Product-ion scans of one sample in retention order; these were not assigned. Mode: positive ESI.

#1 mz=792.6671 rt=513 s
peak 771.615 / 100
peak 758.219 / 52
peak 792.669 / 45
peak 651.533 / 14
peak 491.374 / 10
peak 489.353 / 9
peak 758.569 / 8
peak 519.400 / 8
peak 493.391 / 7
peak 503.107 / 6
peak 184.074 / 5
peak 603.538 / 5
peak 711.556 / 4
peak 299.061 / 4
peak 742.596 / 4
peak 771.520 / 4
peak 775.645 / 3
peak 359.027 / 3
peak 579.526 / 3
peak 495.394 / 3

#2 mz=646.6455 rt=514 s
peak 601.515 / 100
peak 642.566 / 42
peak 369.299 / 39
peak 537.487 / 19
peak 383.317 / 15
peak 551.505 / 8
peak 565.515 / 6
peak 355.285 / 6
peak 341.271 / 4
peak 523.475 / 3

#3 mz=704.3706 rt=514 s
peak 689.568 / 100
peak 674.544 / 29
peak 601.520 / 23
peak 656.635 / 8
peak 674.634 / 7
peak 642.572 / 7
peak 647.611 / 6
peak 647.531 / 6
peak 671.564 / 5
peak 646.649 / 4
peak 545.489 / 4

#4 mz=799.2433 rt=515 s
peak 756.612 / 100
peak 411.046 / 79
peak 217.017 / 51
peak 605.075 / 31
peak 689.568 / 26
peak 799.248 / 15
peak 756.555 / 15
peak 435.346 / 13
peak 409.330 / 9
peak 739.592 / 9
peak 651.531 / 9
peak 674.535 / 9
peak 457.329 / 6
peak 623.498 / 5
peak 601.519 / 5
peak 459.341 / 5
peak 781.081 / 4
peak 437.369 / 4
peak 587.055 / 4
peak 704.575 / 4
peak 551.497 / 3

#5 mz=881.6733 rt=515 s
peak 756.614 / 100
peak 411.047 / 98
peak 217.019 / 59
peak 605.077 / 34
peak 689.575 / 23
peak 799.246 / 21
peak 799.104 / 18
peak 846.729 / 15
peak 590.484 / 13
peak 674.541 / 12
peak 587.057 / 11
peak 627.461 / 10
peak 651.534 / 9
peak 589.484 / 9
peak 551.504 / 8
peak 739.581 / 7
peak 573.484 / 7
peak 435.348 / 7
peak 552.509 / 7
peak 863.699 / 7
peak 722.597 / 6
peak 601.508 / 6
peak 457.344 / 5
peak 878.919 / 5
peak 409.334 / 5
peak 864.687 / 4
peak 601.443 / 4
peak 333.206 / 4

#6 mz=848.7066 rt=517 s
peak 848.706 / 100
peak 747.619 / 88
peak 747.553 / 23
peak 575.502 / 13
peak 601.516 / 13
peak 706.597 / 13
peak 407.316 / 5
peak 409.332 / 4
peak 551.502 / 4

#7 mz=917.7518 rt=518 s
peak 917.740 / 100
peak 629.477 / 40
peak 605.477 / 30
peak 575.502 / 26
peak 902.739 / 26
peak 293.211 / 13
peak 631.491 / 6
peak 885.717 / 6
peak 603.464 / 5
peak 867.708 / 4
peak 59.063 / 2

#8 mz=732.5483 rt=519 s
peak 435.346 / 100
peak 627.534 / 87
peak 715.585 / 69
peak 407.315 / 65
peak 599.502 / 60
peak 718.593 / 42
peak 409.331 / 32
peak 433.330 / 31
peak 694.595 / 27
peak 437.362 / 21
peak 397.331 / 17
peak 575.501 / 17
peak 421.331 / 11
peak 589.514 / 9
peak 697.574 / 7
peak 405.300 / 7
peak 289.253 / 6
peak 263.235 / 5
peak 395.316 / 5
peak 184.072 / 5
peak 261.221 / 5
peak 694.678 / 4
peak 730.307 / 4

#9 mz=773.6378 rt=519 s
peak 732.613 / 100
peak 773.636 / 50
peak 435.346 / 39
peak 627.533 / 37
peak 599.501 / 20
peak 407.314 / 19
peak 715.586 / 18
peak 433.331 / 9
peak 409.328 / 9
peak 437.361 / 7
peak 59.063 / 4
peak 718.595 / 4

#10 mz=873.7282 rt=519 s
peak 873.724 / 100
peak 732.612 / 54
peak 773.637 / 42
peak 627.533 / 17
peak 773.581 / 16
peak 599.509 / 11
peak 435.346 / 10
peak 715.585 / 9
peak 407.315 / 6
peak 433.335 / 3
peak 409.329 / 3
peak 616.500 / 3
peak 576.509 / 3
peak 575.507 / 3
peak 437.369 / 3
peak 59.063 / 3
peak 617.496 / 3
peak 600.509 / 3
peak 578.528 / 2
peak 574.488 / 2
peak 184.074 / 2

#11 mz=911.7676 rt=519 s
peak 907.701 / 100
peak 629.477 / 53
peak 631.492 / 45
peak 601.518 / 25
peak 893.722 / 16
peak 293.211 / 8
peak 876.714 / 5
peak 908.844 / 4
peak 655.491 / 4
peak 627.459 / 3

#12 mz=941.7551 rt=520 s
peak 911.731 / 100
peak 941.747 / 69
peak 629.477 / 12
peak 631.490 / 10
peak 601.517 / 6
peak 893.718 / 4
peak 293.212 / 3

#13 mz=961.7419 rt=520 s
peak 961.747 / 100
peak 941.741 / 55
peak 911.726 / 20
peak 629.475 / 2
peak 631.492 / 2

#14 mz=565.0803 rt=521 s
peak 371.054 / 100
peak 195.035 / 23
peak 329.006 / 12
peak 310.997 / 5
peak 565.084 / 4

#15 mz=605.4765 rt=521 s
peak 605.477 / 100
peak 599.501 / 66
peak 371.053 / 30
peak 293.211 / 17
peak 217.017 / 13
peak 411.047 / 11
peak 329.008 / 4
peak 195.036 / 3
peak 565.080 / 2

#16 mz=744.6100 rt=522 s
peak 699.552 / 100
peak 744.612 / 40
peak 618.617 / 18
peak 603.535 / 5
peak 397.331 / 4
peak 264.269 / 3
peak 423.347 / 3

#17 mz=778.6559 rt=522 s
peak 699.551 / 100
peak 778.650 / 68
peak 744.611 / 57
peak 575.503 / 44
peak 618.618 / 18
peak 603.528 / 14
peak 397.329 / 8
peak 423.347 / 8
peak 727.581 / 6
peak 639.529 / 6
peak 743.613 / 5
peak 625.516 / 5
peak 505.387 / 4
peak 457.327 / 3
peak 471.344 / 3

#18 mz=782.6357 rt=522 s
peak 778.628 / 100
peak 184.073 / 92
peak 699.552 / 64
peak 575.503 / 54
peak 744.611 / 40
peak 577.515 / 9
peak 618.614 / 9
peak 603.532 / 9
peak 437.362 / 9
peak 743.619 / 7
peak 599.499 / 6
peak 723.491 / 5
peak 505.384 / 5
peak 423.345 / 4
peak 523.470 / 4
peak 744.546 / 4
peak 700.559 / 4
peak 397.329 / 4
peak 479.373 / 4
peak 491.335 / 3
peak 551.502 / 3

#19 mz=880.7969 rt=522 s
peak 589.482 / 100
peak 782.568 / 63
peak 845.722 / 54
peak 551.502 / 53
peak 721.597 / 35
peak 277.215 / 8
peak 184.074 / 6
peak 467.372 / 5
peak 827.714 / 5
peak 862.748 / 4
peak 507.403 / 4
peak 575.502 / 4
peak 863.708 / 4
peak 778.654 / 3
peak 699.555 / 3
peak 561.485 / 3

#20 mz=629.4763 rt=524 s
peak 629.477 / 100
peak 601.519 / 48
peak 293.211 / 18
peak 597.485 / 7

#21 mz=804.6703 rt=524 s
peak 797.634 / 100
peak 804.674 / 96
peak 662.541 / 68
peak 601.517 / 53
peak 735.572 / 11
peak 184.072 / 11
peak 735.618 / 9
peak 737.524 / 6
peak 644.635 / 6
peak 551.500 / 5
peak 383.316 / 4
peak 745.479 / 4
peak 621.481 / 3
peak 575.499 / 3

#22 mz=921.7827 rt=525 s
peak 921.778 / 100
peak 804.669 / 27
peak 601.518 / 18
peak 797.642 / 14
peak 804.554 / 11
peak 662.540 / 10
peak 59.063 / 2
peak 621.482 / 2
peak 184.072 / 2
peak 735.575 / 2
peak 745.476 / 2
peak 603.532 / 2
peak 735.617 / 2
peak 903.733 / 1
peak 644.626 / 1
peak 737.520 / 1
peak 507.408 / 1
peak 573.485 / 1
peak 663.624 / 1
peak 577.516 / 1
peak 578.518 / 1
peak 551.509 / 1
peak 383.319 / 1

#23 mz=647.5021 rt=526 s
peak 647.503 / 100
peak 631.490 / 24
peak 615.496 / 17
peak 573.488 / 8
peak 293.211 / 4
peak 631.597 / 3
peak 383.315 / 2
peak 645.451 / 1

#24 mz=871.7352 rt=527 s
peak 871.728 / 100
peak 725.567 / 25
peak 720.614 / 25
peak 615.498 / 21
peak 725.629 / 16
peak 577.518 / 13
peak 601.519 / 12
peak 589.479 / 10
peak 423.348 / 7
peak 421.330 / 7
peak 853.730 / 6
peak 661.538 / 4
peak 184.073 / 4
peak 277.217 / 3
peak 854.706 / 2
peak 747.619 / 2
peak 757.628 / 1
peak 573.487 / 1
peak 868.965 / 1
peak 572.437 / 1
peak 587.463 / 1
peak 599.503 / 1
peak 703.580 / 1
peak 447.348 / 1
peak 574.448 / 1
peak 491.373 / 1
peak 703.605 / 1
peak 576.509 / 1

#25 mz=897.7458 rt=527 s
peak 897.751 / 100
peak 615.497 / 29
peak 871.732 / 27
peak 603.535 / 10
peak 879.741 / 7
peak 577.516 / 4
peak 613.482 / 4
peak 589.484 / 4
peak 277.215 / 4
peak 720.611 / 3
peak 617.511 / 3
peak 725.570 / 3
peak 601.516 / 2
peak 853.728 / 2
peak 725.632 / 2
peak 783.648 / 2
peak 773.628 / 2
peak 184.072 / 1
peak 661.534 / 1
peak 747.612 / 1
peak 854.693 / 1
peak 894.913 / 1

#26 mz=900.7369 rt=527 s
peak 900.739 / 100
peak 897.752 / 53
peak 615.499 / 18
peak 603.535 / 9
peak 865.687 / 7
peak 871.725 / 7
peak 573.489 / 6
peak 879.743 / 6
peak 601.515 / 4
peak 627.458 / 4
peak 613.484 / 4
peak 883.701 / 4
peak 617.510 / 3
peak 605.476 / 2
peak 897.675 / 2
peak 629.481 / 2
peak 783.650 / 2

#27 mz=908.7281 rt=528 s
peak 908.729 / 100
peak 906.776 / 42
peak 577.519 / 20
peak 615.497 / 18
peak 589.481 / 15
peak 871.735 / 15
peak 873.741 / 13
peak 891.700 / 10
peak 617.504 / 6
peak 611.463 / 5
peak 747.613 / 5
peak 906.682 / 4
peak 578.522 / 4
peak 853.727 / 4
peak 591.487 / 4
peak 597.484 / 4
peak 493.388 / 3
peak 616.503 / 3
peak 277.216 / 3
peak 579.525 / 3
peak 595.468 / 3
peak 590.484 / 3
peak 491.374 / 3
peak 533.420 / 3
peak 507.407 / 2
peak 613.484 / 2
peak 467.370 / 2
peak 855.735 / 2

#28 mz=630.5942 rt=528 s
peak 549.489 / 100
peak 549.405 / 10
peak 549.571 / 4
peak 293.211 / 4
peak 149.131 / 4
peak 294.215 / 3
peak 613.573 / 3

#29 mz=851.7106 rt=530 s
peak 851.712 / 100
peak 843.729 / 78
peak 184.074 / 14
peak 599.505 / 8
peak 830.702 / 6
peak 595.471 / 4
peak 575.502 / 3
peak 689.646 / 2

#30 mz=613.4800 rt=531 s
peak 577.519 / 100
peak 613.479 / 39
peak 409.333 / 13
peak 547.471 / 8

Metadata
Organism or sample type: Rattus norvegicus
Preparation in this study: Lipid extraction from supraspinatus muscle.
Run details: time: 60 days after surgery; health: rotator cuff tear; material: supraspinatus muscle; setting: right shoulder
Project: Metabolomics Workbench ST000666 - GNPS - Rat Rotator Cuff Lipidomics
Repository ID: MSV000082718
